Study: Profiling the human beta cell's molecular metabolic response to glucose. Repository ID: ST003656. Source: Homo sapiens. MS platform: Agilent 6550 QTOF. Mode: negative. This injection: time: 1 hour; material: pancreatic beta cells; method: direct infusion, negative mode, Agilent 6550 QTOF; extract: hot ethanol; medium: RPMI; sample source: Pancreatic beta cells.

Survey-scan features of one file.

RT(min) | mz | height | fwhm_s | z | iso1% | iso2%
0.14 | 306.076 | 4.8e4 | 9 | - | - | -
0.14 | 179.056 | 4.5e4 | 3 | - | - | -
0.14 | 804.592 | 4.3e4 | 9 | - | - | -
0.14 | 346.055 | 4.3e4 | 4 | - | - | -
0.14 | 564.343 | 4.3e4 | 4 | - | - | -
0.14 | 846.577 | 4.2e4 | 9 | - | - | -
0.14 | 752.556 | 4.1e4 | 6 | 1 | 41 | -
0.14 | 191.020 | 3.9e4 | 4 | - | - | -
0.14 | 716.523 | 3.2e4 | 6 | - | - | -
0.14 | 170.833 | 3.2e4 | 2 | - | - | -
0.14 | 146.046 | 3.2e4 | 11 | - | - | -
0.14 | 700.527 | 3.1e4 | 7 | - | - | -
0.14 | 740.526 | 3.0e4 | 7 | - | - | -
0.14 | 724.530 | 3.0e4 | 6 | - | - | -
0.14 | 810.524 | 2.7e4 | 6 | - | - | -
0.14 | 812.540 | 2.6e4 | 4 | - | - | -
0.14 | 786.525 | 2.5e4 | 7 | - | - | -
0.14 | 328.058 | 2.5e4 | 3 | - | - | -
0.14 | 835.529 | 2.5e4 | 8 | - | - | -
0.14 | 834.520 | 2.4e4 | 9 | - | - | -
0.14 | 214.048 | 2.3e4 | 11 | - | - | -
0.14 | 687.545 | 2.3e4 | 4 | - | - | -
0.14 | 172.831 | 2.2e4 | 2 | - | - | -
0.14 | 110.975 | 2.1e4 | 3 | - | - | -
0.14 | 168.836 | 2.1e4 | 2 | - | - | -
0.14 | 774.543 | 1.9e4 | 9 | - | - | -
0.14 | 790.529 | 1.8e4 | 4 | - | - | -
0.14 | 747.516 | 1.6e4 | 4 | - | - | -
0.14 | 257.057 | 1.6e4 | 4 | - | - | -
0.14 | 102.056 | 1.5e4 | 4 | - | - | -
0.16 | 412.221 | 1.4e6 | 11 | - | - | -
0.16 | 411.226 | 1.3e6 | 9 | - | - | -
0.16 | 413.222 | 6.7e5 | 8 | 1 | 14 | -
0.16 | 410.323 | 4.2e5 | 8 | 1 | 16 | -
0.16 | 328.887 | 3.4e5 | 10 | - | - | -
0.16 | 454.851 | 3.1e5 | 4 | - | - | -
0.16 | 410.298 | 3.1e5 | 7 | - | - | -
0.16 | 215.033 | 2.7e5 | 8 | 1 | 8 | 33
0.16 | 396.226 | 2.1e5 | 12 | 1 | 25 | -
0.16 | 470.821 | 1.9e5 | 9 | - | - | -
0.16 | 412.863 | 1.8e5 | 4 | - | - | -
0.16 | 596.786 | 1.7e5 | 9 | - | - | -
0.16 | 244.910 | 1.3e5 | 10 | - | - | -
0.16 | 286.899 | 1.3e5 | 11 | - | - | -
0.16 | 614.753 | 1.2e5 | 9 | - | - | -
0.16 | 128.035 | 1.1e5 | 10 | - | - | -
0.16 | 794.546 | 1.1e5 | 7 | 1 | 47 | -
0.16 | 472.818 | 1.1e5 | 9 | - | - | -
0.16 | 330.883 | 1.0e5 | 10 | - | - | -
0.16 | 598.782 | 1.0e5 | 9 | - | - | -
0.16 | 456.847 | 9.4e4 | 4 | - | - | -
0.16 | 76.957 | 7.9e4 | 10 | - | - | -
0.16 | 496.839 | 7.8e4 | 4 | - | - | -
0.16 | 582.812 | 7.3e4 | 3 | - | - | -
0.16 | 538.827 | 7.1e4 | 3 | - | - | -
0.16 | 388.842 | 6.5e4 | 9 | - | - | -
0.16 | 722.750 | 6.5e4 | 3 | - | - | -
0.16 | 792.532 | 6.1e4 | 8 | 1 | 51 | -
0.16 | 737.535 | 6.0e4 | 7 | 1 | 47 | 42
0.16 | 93.046 | 5.5e4 | 2 | - | - | -
0.16 | 818.543 | 5.4e4 | 7 | 1 | 44 | -
0.16 | 137.035 | 5.3e4 | 12 | - | - | -
0.16 | 756.688 | 4.8e4 | 8 | - | - | -
0.16 | 740.717 | 4.5e4 | 9 | - | - | -
0.16 | 844.561 | 4.5e4 | 8 | 1 | 48 | -
0.16 | 246.907 | 4.1e4 | 10 | - | - | -
0.16 | 512.809 | 3.9e4 | 10 | - | - | -
0.16 | 754.691 | 3.8e4 | 8 | - | - | -
0.16 | 724.747 | 3.7e4 | 4 | - | - | -
0.16 | 249.080 | 3.6e4 | 9 | - | - | -
0.16 | 816.532 | 3.5e4 | 7 | 1 | 53 | -
0.16 | 901.363 | 3.3e4 | 14 | 1 | 56 | -
0.16 | 160.842 | 3.1e4 | 5 | - | - | -
0.16 | 857.517 | 3.1e4 | 7 | 1 | 67 | -
0.16 | 904.538 | 3.0e4 | 10 | - | - | -
0.16 | 554.798 | 3.0e4 | 10 | - | - | -
0.16 | 836.536 | 2.7e4 | 9 | - | - | -
0.16 | 162.840 | 2.6e4 | 9 | - | - | -
0.16 | 898.622 | 2.6e4 | 8 | - | - | -
0.16 | 882.652 | 2.6e4 | 8 | - | - | -
0.16 | 859.530 | 2.5e4 | 8 | - | - | -
0.16 | 860.534 | 2.5e4 | 8 | - | - | -
0.16 | 337.037 | 2.4e4 | 10 | - | - | -
0.16 | 930.559 | 2.2e4 | 9 | - | - | -
0.16 | 1040.557 | 2.2e4 | 8 | - | - | -
0.16 | 842.545 | 2.2e4 | 8 | - | - | -
0.16 | 878.521 | 2.0e4 | 9 | - | - | -
0.16 | 325.252 | 1.9e4 | 10 | - | - | -
0.16 | 806.597 | 1.9e4 | 9 | - | - | -
0.16 | 474.815 | 1.8e4 | 9 | - | - | -
0.16 | 902.523 | 1.8e4 | 9 | - | - | -
0.16 | 896.625 | 1.7e4 | 8 | - | - | -
0.16 | 946.527 | 1.7e4 | 9 | - | - | -
0.16 | 348.851 | 1.7e4 | 8 | - | - | -
0.16 | 798.675 | 1.6e4 | 8 | - | - | -
0.16 | 932.563 | 1.6e4 | 9 | - | - | -
0.17 | 410.227 | 1.5e6 | 12 | - | - | -
0.17 | 344.857 | 1.4e5 | 9 | - | - | -
0.17 | 630.723 | 1.3e5 | 9 | - | - | -
0.17 | 486.792 | 1.3e5 | 9 | - | - | -
